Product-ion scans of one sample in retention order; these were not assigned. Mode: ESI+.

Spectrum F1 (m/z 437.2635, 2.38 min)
59.0632 | 261; 256.9625 | 250; 295.1958 | 288; 313.2082 | 74; 316.9719 | 50; 323.1211 | 67; 377.2007 | 1000; 379.2094 | 54; 395.2213 | 222; 437.2599 | 334

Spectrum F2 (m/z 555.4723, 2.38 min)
59.0625 | 250; 184.0715 | 101; 224.0685 | 112; 298.0681 | 172; 355.0769 | 153; 356.0749 | 129; 371.1167 | 96; 372.1019 | 405; 377.0921 | 121; 497.2821 | 1000; 497.3450 | 403; 498.2412 | 111; 520.3963 | 114; 538.1863 | 188

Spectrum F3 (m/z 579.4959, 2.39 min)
59.0637 | 36; 184.0770 | 45; 293.2511 | 34; 385.3366 | 33; 403.3475 | 103; 407.3885 | 47; 421.3723 | 71; 519.2094 | 72; 524.3533 | 61; 524.3770 | 78; 525.3912 | 38; 543.4783 | 108; 561.4855 | 365; 579.4926 | 1000

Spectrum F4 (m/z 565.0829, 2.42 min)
195.0354 | 293; 310.9943 | 51; 329.0049 | 147; 371.0525 | 1000; 565.0794 | 102

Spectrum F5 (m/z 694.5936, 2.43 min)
100.1129 | 121; 184.0715 | 29; 217.0169 | 32; 411.0637 | 37; 579.5345 | 646; 634.4427 | 247; 636.4731 | 45; 694.5970 | 1000

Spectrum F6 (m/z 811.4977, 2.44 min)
617.1815 | 104; 617.4740 | 1000; 811.5025 | 81

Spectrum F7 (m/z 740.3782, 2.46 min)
487.2778 | 195; 546.3493 | 1000; 740.3795 | 106

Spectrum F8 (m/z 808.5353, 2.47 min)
184.0714 | 51; 487.2796 | 250; 546.3464 | 1000; 547.3549 | 379; 614.4529 | 83; 808.5372 | 306

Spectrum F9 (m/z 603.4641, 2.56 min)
321.2108 | 1000; 339.2218 | 127; 603.4662 | 764

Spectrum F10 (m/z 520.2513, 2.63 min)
147.0217 | 110; 184.0768 | 61; 239.1621 | 104; 321.0298 | 300; 377.0901 | 1000; 433.1510 | 373; 467.3991 | 44; 503.2349 | 754; 503.4075 | 171; 520.2533 | 254

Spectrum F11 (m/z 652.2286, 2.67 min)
184.0741 | 549; 203.0451 | 167; 337.0275 | 296; 393.0827 | 611; 469.1175 | 477; 525.1782 | 1000; 525.2069 | 135; 581.2404 | 779; 592.4522 | 643; 634.4906 | 74; 635.2809 | 592; 635.3726 | 222

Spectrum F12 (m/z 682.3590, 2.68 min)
393.0794 | 20; 525.1817 | 32; 581.2400 | 109; 637.3046 | 226; 665.4433 | 14; 680.1785 | 22; 682.3608 | 1000

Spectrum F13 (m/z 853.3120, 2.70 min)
217.0179 | 246; 659.2897 | 563; 735.2788 | 26; 853.3104 | 1000

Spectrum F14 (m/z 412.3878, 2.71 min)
59.0624 | 1000; 100.1121 | 328; 149.0228 | 44; 150.0289 | 88; 216.1241 | 106; 217.0135 | 291; 218.0242 | 328; 232.9875 | 402; 292.9955 | 139; 293.0060 | 293; 309.2045 | 63; 311.0213 | 222; 352.0483 | 253; 377.3595 | 210

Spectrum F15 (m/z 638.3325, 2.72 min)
337.0244 | 83; 393.0828 | 66; 394.0915 | 52; 470.1238 | 48; 525.1805 | 82; 526.1825 | 274; 581.2421 | 156; 582.2449 | 1000; 621.3117 | 48

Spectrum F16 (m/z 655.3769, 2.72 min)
525.1796 | 54; 526.1827 | 132; 581.2421 | 121; 582.2450 | 422; 637.3038 | 54; 638.3066 | 1000

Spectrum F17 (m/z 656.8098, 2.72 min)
525.1835 | 60; 526.1818 | 71; 527.1875 | 89; 581.2374 | 194; 582.2465 | 138; 583.2480 | 384; 584.2470 | 70; 637.3026 | 562; 638.3082 | 86; 639.3116 | 1000; 640.3087 | 216; 654.3348 | 51; 656.8078 | 108

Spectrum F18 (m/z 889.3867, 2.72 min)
59.0623 | 77; 195.0353 | 274; 253.0894 | 1000; 695.3563 | 241; 889.3884 | 273

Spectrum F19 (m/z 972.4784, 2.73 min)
581.2375 | 186; 637.3044 | 1000; 654.3301 | 235; 972.4789 | 137

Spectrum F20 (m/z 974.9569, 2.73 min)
581.2457 | 198; 637.3035 | 1000; 638.3097 | 93; 654.3243 | 156; 659.2864 | 725; 660.2838 | 40; 974.9592 | 538

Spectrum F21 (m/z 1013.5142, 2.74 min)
100.1114 | 69; 376.3114 | 57; 377.2600 | 48; 377.3303 | 67; 581.2501 | 172; 637.3028 | 1000; 654.3258 | 178; 659.2948 | 58; 695.3549 | 51; 736.4078 | 723; 893.2426 | 66; 974.9354 | 167; 1013.5229 | 108

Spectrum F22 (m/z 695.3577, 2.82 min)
59.0626 | 106; 355.2159 | 35; 373.2272 | 9; 580.5410 | 27; 635.4534 | 208; 657.4418 | 13; 695.3563 | 1000

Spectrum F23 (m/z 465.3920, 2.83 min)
59.0636 | 39; 195.0331 | 106; 240.9350 | 11; 241.0161 | 11; 271.2201 | 8; 271.3247 | 16; 347.2363 | 62; 361.2010 | 18; 403.2085 | 9; 418.3134 | 10; 421.0268 | 15; 430.3212 | 15; 447.3185 | 10; 465.3891 | 1000

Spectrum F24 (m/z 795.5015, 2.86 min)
195.0354 | 8; 479.2493 | 7; 481.2492 | 9; 513.2413 | 9; 515.2678 | 30; 601.4786 | 114; 619.4875 | 7; 673.4008 | 141; 675.3869 | 9; 691.4364 | 7; 733.4183 | 11; 735.2746 | 50; 735.4020 | 33; 795.5043 | 1000

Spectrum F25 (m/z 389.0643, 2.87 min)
116.9686 | 318; 134.9785 | 42; 195.0363 | 1000; 371.0572 | 176; 389.0666 | 57

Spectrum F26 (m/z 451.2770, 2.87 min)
59.0639 | 714; 67.0579 | 47; 195.0402 | 121; 195.0697 | 40; 390.9592 | 114; 390.9782 | 372; 391.2166 | 172; 405.3979 | 175; 433.3569 | 181; 434.1577 | 120; 451.2716 | 1000

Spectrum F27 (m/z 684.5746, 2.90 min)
88.0764 | 164; 221.0797 | 12; 281.2440 | 80; 299.2567 | 36; 317.2753 | 50; 325.1103 | 15; 341.0208 | 29; 361.2448 | 13; 429.0859 | 63; 549.4496 | 16; 625.3737 | 17; 641.4710 | 17; 648.3452 | 17; 684.5733 | 1000

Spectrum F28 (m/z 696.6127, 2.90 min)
59.0626 | 13; 100.1126 | 140; 281.2454 | 23; 299.2549 | 10; 309.2834 | 14; 317.2677 | 29; 355.2134 | 21; 356.2208 | 14; 380.3589 | 13; 581.5475 | 13; 635.4567 | 11; 636.4561 | 235; 658.4309 | 12; 696.6068 | 1000

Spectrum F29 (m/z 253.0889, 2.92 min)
59.0630 | 302; 116.9681 | 718; 134.9790 | 50; 195.0362 | 1000; 253.0895 | 95

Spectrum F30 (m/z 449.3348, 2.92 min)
59.0627 | 1000; 116.9689 | 164; 195.0367 | 331; 255.0040 | 146; 388.9842 | 180; 395.3200 | 60; 431.0188 | 189; 431.3544 | 126

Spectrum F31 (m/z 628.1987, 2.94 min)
223.0622 | 315; 266.9961 | 93; 281.0477 | 192; 281.0621 | 107; 297.0893 | 110; 339.2540 | 124; 341.0146 | 68; 355.0703 | 709; 371.0969 | 1000; 429.0828 | 137; 445.1165 | 314; 445.1379 | 99; 619.4722 | 113; 619.5195 | 292

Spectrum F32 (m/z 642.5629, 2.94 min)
263.2186 | 118; 263.2458 | 167; 281.2425 | 482; 299.2473 | 161; 299.2769 | 251; 317.2627 | 140; 317.2752 | 138; 361.2322 | 666; 362.2339 | 473; 449.0221 | 102; 607.5225 | 89; 625.4974 | 378; 625.5334 | 121; 642.5664 | 1000

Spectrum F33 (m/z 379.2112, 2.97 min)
98.9794 | 169; 149.0226 | 271; 174.1133 | 69; 174.1505 | 69; 185.1088 | 71; 195.0395 | 427; 214.9568 | 1000; 217.0175 | 409; 232.9763 | 159; 256.9634 | 323; 258.9800 | 84; 279.1006 | 642; 280.0887 | 480; 319.0215 | 93

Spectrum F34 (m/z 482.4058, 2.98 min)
89.0584 | 84; 133.0866 | 111; 177.1062 | 73; 263.2371 | 89; 283.0562 | 92; 283.1768 | 1000; 297.0782 | 47; 341.3073 | 76; 429.3660 | 57; 465.3745 | 451; 465.3912 | 89; 482.3999 | 808

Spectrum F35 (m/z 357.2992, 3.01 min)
121.1126 | 193; 135.1178 | 408; 151.1513 | 377; 195.0413 | 408; 217.0154 | 560; 227.9301 | 199; 234.9422 | 202; 247.2405 | 827; 265.2487 | 1000; 297.0001 | 302; 299.2671 | 303; 337.0773 | 322; 339.2922 | 915; 340.3605 | 876

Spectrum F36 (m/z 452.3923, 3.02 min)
59.0639 | 86; 89.0622 | 155; 133.0849 | 223; 177.1128 | 88; 195.0354 | 89; 195.1191 | 62; 239.1464 | 1000; 343.3169 | 102; 399.3163 | 66; 417.3317 | 77; 417.3737 | 113; 435.3638 | 580; 435.4606 | 83; 452.3907 | 977

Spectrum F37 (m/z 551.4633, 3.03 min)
100.1148 | 308; 195.0372 | 772; 237.0909 | 251; 373.3061 | 210; 431.2476 | 169; 466.4057 | 196; 487.4541 | 420; 488.3769 | 240; 491.3333 | 201; 497.4425 | 242; 515.4418 | 494; 533.4586 | 774; 534.3186 | 251; 551.4687 | 1000

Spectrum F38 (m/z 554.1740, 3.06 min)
207.0329 | 115; 223.0634 | 271; 266.9984 | 222; 281.0529 | 260; 285.0075 | 44; 297.0858 | 46; 341.0273 | 45; 355.0711 | 638; 371.1008 | 1000; 429.0927 | 49; 519.1342 | 65; 537.1540 | 99; 554.1761 | 171

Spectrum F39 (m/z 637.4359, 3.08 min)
59.0616 | 167; 100.1110 | 101; 184.0758 | 90; 195.0365 | 796; 337.0229 | 118; 356.2265 | 209; 357.2242 | 207; 385.9159 | 45; 393.0917 | 202; 469.1329 | 61; 525.1760 | 230; 525.2009 | 100; 581.2451 | 1000; 619.4152 | 94

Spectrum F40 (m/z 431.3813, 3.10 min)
116.9682 | 308; 134.9793 | 93; 195.0355 | 953; 209.1662 | 40; 237.0832 | 1000; 244.1962 | 43; 431.3776 | 405

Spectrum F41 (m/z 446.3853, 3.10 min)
59.0624 | 393; 60.0660 | 47; 165.0878 | 40; 245.2287 | 37; 263.2383 | 59; 281.2487 | 236; 299.2626 | 59; 316.2396 | 35; 317.2697 | 82; 405.3129 | 47; 428.3650 | 41; 429.3824 | 106; 429.4074 | 56; 446.3820 | 1000

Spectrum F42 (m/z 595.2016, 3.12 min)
59.0632 | 83; 279.2352 | 90; 315.2566 | 67; 401.1920 | 233; 401.2207 | 105; 450.3687 | 136; 524.4486 | 125; 542.4616 | 127; 542.4871 | 69; 559.4715 | 160; 560.4753 | 1000; 577.4805 | 285; 578.4824 | 553; 595.2095 | 197

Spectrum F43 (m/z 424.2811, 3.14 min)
89.0586 | 118; 133.0855 | 109; 149.0225 | 224; 237.1511 | 500; 239.1506 | 272; 239.1743 | 142; 266.1520 | 113; 323.2273 | 120; 389.3308 | 112; 389.3604 | 147; 407.2307 | 105; 407.3336 | 357; 407.3566 | 130; 424.2780 | 1000

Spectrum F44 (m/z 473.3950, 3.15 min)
88.0761 | 767; 116.9674 | 215; 152.9914 | 51; 195.0360 | 983; 237.0753 | 176; 237.0892 | 42; 279.0896 | 694; 413.2723 | 50; 420.3935 | 153; 473.3952 | 1000

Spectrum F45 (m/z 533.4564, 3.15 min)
59.0637 | 59; 134.0532 | 33; 177.0566 | 89; 195.0340 | 67; 319.1099 | 176; 389.3945 | 195; 390.9885 | 76; 433.1343 | 40; 433.1578 | 99; 471.3260 | 41; 472.9774 | 62; 515.4572 | 217; 516.4045 | 65; 533.4549 | 1000

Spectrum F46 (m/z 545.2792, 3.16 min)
91.0536 | 59; 152.9843 | 72; 183.0389 | 139; 195.0361 | 106; 229.0021 | 373; 240.0732 | 108; 247.1695 | 128; 265.1832 | 88; 272.0631 | 112; 321.2441 | 266; 379.0999 | 68; 435.1663 | 1000; 527.4020 | 89; 545.2711 | 270

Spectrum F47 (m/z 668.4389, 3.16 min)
59.0631 | 390; 195.0358 | 139; 196.0355 | 80; 217.0191 | 125; 227.2037 | 150; 371.0682 | 82; 473.3834 | 185; 474.3689 | 162; 520.2200 | 65; 606.2231 | 314; 608.4293 | 236; 624.2615 | 142; 650.3862 | 109; 668.4485 | 1000

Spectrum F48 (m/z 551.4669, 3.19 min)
141.0451 | 103; 195.0393 | 185; 279.2188 | 174; 299.2468 | 120; 361.2741 | 99; 379.2751 | 315; 379.2964 | 202; 449.2036 | 184; 471.3611 | 201; 489.2165 | 306; 497.4179 | 193; 533.3622 | 200; 533.4299 | 200; 533.4559 | 1000

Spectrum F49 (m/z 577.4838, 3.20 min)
95.0872 | 32; 195.0341 | 85; 232.9861 | 168; 279.2318 | 55; 405.3797 | 117; 419.3763 | 53; 429.3304 | 31; 435.3337 | 40; 517.2485 | 596; 517.3542 | 49; 541.4488 | 52; 541.4774 | 39; 559.4712 | 683; 577.4786 | 1000

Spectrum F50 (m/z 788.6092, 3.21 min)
184.0706 | 22; 309.2122 | 17; 313.3102 | 15; 357.3395 | 18; 443.2653 | 81; 444.2662 | 102; 594.4836 | 17; 654.5070 | 19; 668.5291 | 38; 728.5180 | 16; 728.5416 | 45; 770.4922 | 19; 771.5756 | 122; 788.6068 | 1000

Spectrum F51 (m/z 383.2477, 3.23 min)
323.2252 | 1000; 324.2306 | 61; 341.2389 | 171

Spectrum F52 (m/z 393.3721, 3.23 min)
116.9689 | 56; 149.0226 | 406; 150.0280 | 146; 195.0358 | 48; 217.0191 | 130; 261.1514 | 83; 293.1761 | 123; 302.1899 | 113; 352.3068 | 416; 358.2450 | 52; 376.2578 | 1000

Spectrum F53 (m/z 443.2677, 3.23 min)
309.2099 | 367; 323.2272 | 1000; 327.2225 | 63; 341.2365 | 131; 383.2484 | 229; 443.2671 | 324

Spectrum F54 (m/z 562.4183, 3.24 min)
104.1081 | 44; 217.0177 | 1000; 218.0210 | 254; 367.2800 | 64; 368.2475 | 52; 368.2837 | 149; 443.2700 | 62; 502.3036 | 94; 544.4813 | 44; 562.4169 | 932

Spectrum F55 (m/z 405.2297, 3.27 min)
57.0720 | 25; 59.0610 | 26; 95.0845 | 19; 116.9711 | 18; 195.0331 | 50; 209.1894 | 24; 263.2758 | 27; 279.2147 | 28; 323.2182 | 20; 323.2328 | 20; 345.2040 | 52; 345.2151 | 66; 345.2323 | 31; 405.2271 | 1000

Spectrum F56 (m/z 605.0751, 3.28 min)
217.0186 | 1000; 411.0449 | 893

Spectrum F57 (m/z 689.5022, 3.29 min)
345.2227 | 55; 405.2266 | 59; 629.4805 | 1000; 647.4903 | 72; 689.5048 | 105

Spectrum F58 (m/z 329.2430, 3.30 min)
57.0715 | 20; 62.0635 | 53; 63.0654 | 9; 269.1958 | 51; 311.3184 | 99; 312.2945 | 148; 312.3184 | 34; 329.2426 | 1000

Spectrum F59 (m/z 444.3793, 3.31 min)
59.0629 | 884; 323.2263 | 46; 324.2296 | 123; 384.2557 | 41; 444.3766 | 1000

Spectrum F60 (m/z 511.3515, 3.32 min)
59.0626 | 260; 59.0750 | 53; 195.0331 | 97; 217.0265 | 115; 317.1629 | 46; 331.2037 | 94; 368.2791 | 100; 390.9755 | 513; 494.3214 | 115; 511.3586 | 1000

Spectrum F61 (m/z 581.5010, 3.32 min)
116.9677 | 86; 195.0357 | 1000; 196.0406 | 295; 527.4731 | 44

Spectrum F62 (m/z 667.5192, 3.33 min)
88.0766 | 157; 195.0321 | 57; 309.2117 | 294; 323.2295 | 1000; 327.2274 | 54; 341.2404 | 103; 383.2583 | 58; 473.3478 | 113; 563.2747 | 62; 581.2789 | 90; 607.4919 | 684; 625.5021 | 112; 626.0796 | 130; 667.5187 | 999

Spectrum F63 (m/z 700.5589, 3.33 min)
89.0583 | 58; 177.1121 | 49; 184.0780 | 50; 315.1744 | 88; 356.2786 | 47; 618.3283 | 185; 640.4212 | 94; 642.3433 | 126; 659.2792 | 1000; 683.4987 | 49; 683.5188 | 525; 683.5482 | 340

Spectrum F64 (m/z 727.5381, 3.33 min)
309.2062 | 146; 323.2256 | 266; 341.2300 | 75; 383.2478 | 75; 441.9949 | 69; 443.2670 | 193; 607.4884 | 200; 667.5124 | 1000; 727.5439 | 84

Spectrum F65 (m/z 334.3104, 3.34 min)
95.0876 | 276; 123.1153 | 314; 135.1118 | 183; 137.1371 | 184; 141.1273 | 187; 148.8877 | 173; 184.1653 | 171; 232.9761 | 648; 263.2445 | 255; 281.2451 | 904; 281.2632 | 644; 299.2638 | 761; 317.2575 | 504; 317.2865 | 1000

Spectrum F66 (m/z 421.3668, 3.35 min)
112.9995 | 73; 169.0252 | 333; 257.0016 | 79; 275.0024 | 37; 300.9964 | 18; 301.0197 | 30; 314.0258 | 18; 338.9826 | 19; 345.3157 | 19; 363.3797 | 20; 421.3627 | 1000

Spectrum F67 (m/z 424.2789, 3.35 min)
149.0232 | 115; 153.0072 | 66; 177.1150 | 107; 237.1508 | 632; 239.1488 | 323; 252.1381 | 178; 266.1376 | 73; 266.1581 | 102; 323.2255 | 1000; 341.2379 | 223; 383.2666 | 158; 407.2597 | 253; 407.3341 | 316; 424.2766 | 799

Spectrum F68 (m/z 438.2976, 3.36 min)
113.0003 | 108; 169.0256 | 715; 239.1493 | 45; 421.2682 | 1000; 438.2973 | 183

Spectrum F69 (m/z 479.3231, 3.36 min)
59.0628 | 427; 100.1136 | 43; 195.0341 | 20; 195.0568 | 20; 196.0416 | 40; 285.1399 | 60; 314.9908 | 64; 443.3736 | 45; 479.3239 | 1000

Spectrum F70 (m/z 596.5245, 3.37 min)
543.4739 | 115; 561.4825 | 1000; 579.4762 | 65; 579.5056 | 112; 596.5195 | 47

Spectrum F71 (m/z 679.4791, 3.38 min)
83.0905 | 54; 100.1138 | 550; 184.0736 | 680; 185.0780 | 107; 185.0972 | 54; 195.0394 | 165; 395.1020 | 78; 443.2666 | 331; 485.3786 | 130; 601.4709 | 145; 619.4518 | 685; 621.3741 | 196; 641.4590 | 1000; 643.4455 | 449

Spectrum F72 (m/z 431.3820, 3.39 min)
116.9673 | 177; 195.0353 | 701; 237.0825 | 1000; 431.3773 | 293

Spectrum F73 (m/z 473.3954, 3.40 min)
88.0760 | 544; 116.9691 | 136; 195.0350 | 604; 201.0471 | 37; 237.0852 | 134; 279.0940 | 355; 413.0563 | 32; 413.2601 | 69; 413.2853 | 24; 455.3358 | 27; 473.3933 | 1000

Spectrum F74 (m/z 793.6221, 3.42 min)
195.0353 | 69; 408.3052 | 119; 599.4584 | 1000; 673.4054 | 144; 731.4358 | 80; 733.3624 | 124; 733.4307 | 308; 751.4305 | 65; 758.4285 | 56; 775.5272 | 80

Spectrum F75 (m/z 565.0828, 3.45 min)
195.0355 | 289; 310.9975 | 64; 329.0064 | 151; 371.0546 | 1000; 565.0825 | 98

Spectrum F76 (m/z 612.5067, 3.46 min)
133.0857 | 38; 171.1042 | 25; 261.2236 | 26; 279.2321 | 132; 297.2433 | 89; 357.3327 | 25; 371.2302 | 29; 419.3870 | 172; 487.0587 | 29; 549.4911 | 37; 559.4654 | 40; 577.4818 | 171; 595.4857 | 390; 612.5007 | 1000

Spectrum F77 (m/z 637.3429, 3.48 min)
59.0617 | 18; 165.0334 | 17; 297.1228 | 11; 353.1826 | 93; 517.2187 | 7; 525.1673 | 7; 525.2062 | 25; 525.2267 | 13; 581.2312 | 13; 581.2701 | 169; 619.4234 | 8; 628.9534 | 14; 637.3345 | 1000

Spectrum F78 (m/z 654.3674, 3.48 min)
353.1872 | 67; 581.2662 | 186; 637.3381 | 1000; 654.3644 | 153

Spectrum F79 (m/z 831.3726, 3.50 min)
184.0717 | 27; 195.0367 | 150; 457.2411 | 20; 581.2724 | 18; 619.0097 | 165; 637.3301 | 106; 637.3660 | 45; 771.3633 | 89; 795.4466 | 31; 813.0450 | 18; 813.5198 | 16; 813.5385 | 26; 814.6473 | 16; 831.3733 | 1000

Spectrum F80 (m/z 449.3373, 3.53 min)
59.0629 | 1000; 116.9683 | 93; 195.0307 | 149; 238.9513 | 60; 300.9478 | 41; 344.9358 | 97; 367.2754 | 45; 376.3085 | 61; 387.0973 | 103; 431.3671 | 97; 449.3427 | 851

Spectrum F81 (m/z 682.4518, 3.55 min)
59.0619 | 372; 371.0568 | 211; 493.4406 | 182; 497.2853 | 183; 552.3219 | 257; 553.3274 | 257; 604.4796 | 404; 609.4044 | 473; 622.0469 | 273; 622.1419 | 136; 637.3072 | 483; 637.3398 | 345; 665.4453 | 188; 665.4754 | 1000

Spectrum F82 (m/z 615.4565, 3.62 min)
245.2269 | 52; 263.2375 | 101; 264.2392 | 97; 281.2473 | 394; 282.2509 | 324; 299.2559 | 135; 300.2598 | 150; 317.2659 | 240; 318.2716 | 228; 562.4871 | 77; 580.4985 | 77; 598.5081 | 181; 606.9435 | 128; 615.4539 | 1000

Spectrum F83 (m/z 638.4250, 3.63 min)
161.1317 | 435; 215.1427 | 48; 239.2360 | 88; 301.1432 | 218; 319.1585 | 76; 329.1390 | 59; 347.1451 | 195; 397.2607 | 93; 582.2310 | 60; 603.3868 | 958; 620.4056 | 68; 638.4210 | 1000

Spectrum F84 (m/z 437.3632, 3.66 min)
59.0625 | 360; 195.0392 | 105; 235.2379 | 92; 256.9677 | 854; 274.9730 | 148; 279.2488 | 106; 314.9859 | 158; 316.8944 | 98; 316.9833 | 174; 401.3383 | 323; 402.3543 | 93; 419.3521 | 611; 420.3678 | 257; 437.3596 | 1000

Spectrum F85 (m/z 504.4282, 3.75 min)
59.0623 | 61; 165.0901 | 121; 195.0324 | 144; 263.0593 | 45; 324.2232 | 110; 342.2230 | 45; 428.3651 | 1000; 446.3750 | 669; 469.3602 | 80; 487.3432 | 46; 504.4301 | 523

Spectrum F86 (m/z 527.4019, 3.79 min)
89.0569 | 121; 111.1163 | 139; 133.0829 | 145; 195.0350 | 378; 221.1416 | 88; 327.2013 | 567; 328.1960 | 179; 328.2173 | 359; 384.2533 | 259; 392.7439 | 78; 466.9863 | 86; 509.4873 | 179; 510.4211 | 224; 518.8887 | 1000

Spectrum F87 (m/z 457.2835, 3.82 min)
59.0636 | 55; 217.0201 | 64; 232.9795 | 234; 239.0074 | 60; 250.9945 | 69; 289.1017 | 276; 292.9922 | 67; 314.9785 | 320; 323.2273 | 210; 337.2497 | 103; 345.1570 | 209; 396.9903 | 413; 401.2185 | 1000; 457.2813 | 710

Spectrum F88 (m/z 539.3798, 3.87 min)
59.0616 | 1000; 104.1081 | 199; 184.0706 | 66; 195.0343 | 341; 195.0432 | 341; 217.0222 | 216; 283.0469 | 164; 293.0106 | 334; 314.9862 | 347; 405.2206 | 393; 419.1542 | 200; 421.2691 | 200; 478.2741 | 213; 479.1665 | 534

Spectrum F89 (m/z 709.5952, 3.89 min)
175.1280 | 46; 233.1871 | 68; 425.3081 | 1000; 425.3497 | 43; 692.5589 | 256; 692.6049 | 45; 709.5923 | 473

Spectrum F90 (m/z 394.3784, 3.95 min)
59.0625 | 1000; 149.0222 | 54; 195.1226 | 125; 232.9807 | 167; 292.9999 | 181; 377.2643 | 176; 377.3263 | 90; 394.3777 | 427

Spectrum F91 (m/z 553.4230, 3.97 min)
59.0632 | 118; 195.0332 | 56; 217.0104 | 29; 237.0894 | 55; 359.3544 | 53; 371.0621 | 39; 377.2007 | 62; 433.0383 | 58; 434.3343 | 46; 452.3626 | 43; 499.4530 | 45; 512.2001 | 63; 517.4579 | 123; 553.4148 | 1000

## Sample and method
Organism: Homo sapiens
Method: positive mode QTOF
Clinical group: bipolar disorder (type I)
Material: fasted plasma
Study: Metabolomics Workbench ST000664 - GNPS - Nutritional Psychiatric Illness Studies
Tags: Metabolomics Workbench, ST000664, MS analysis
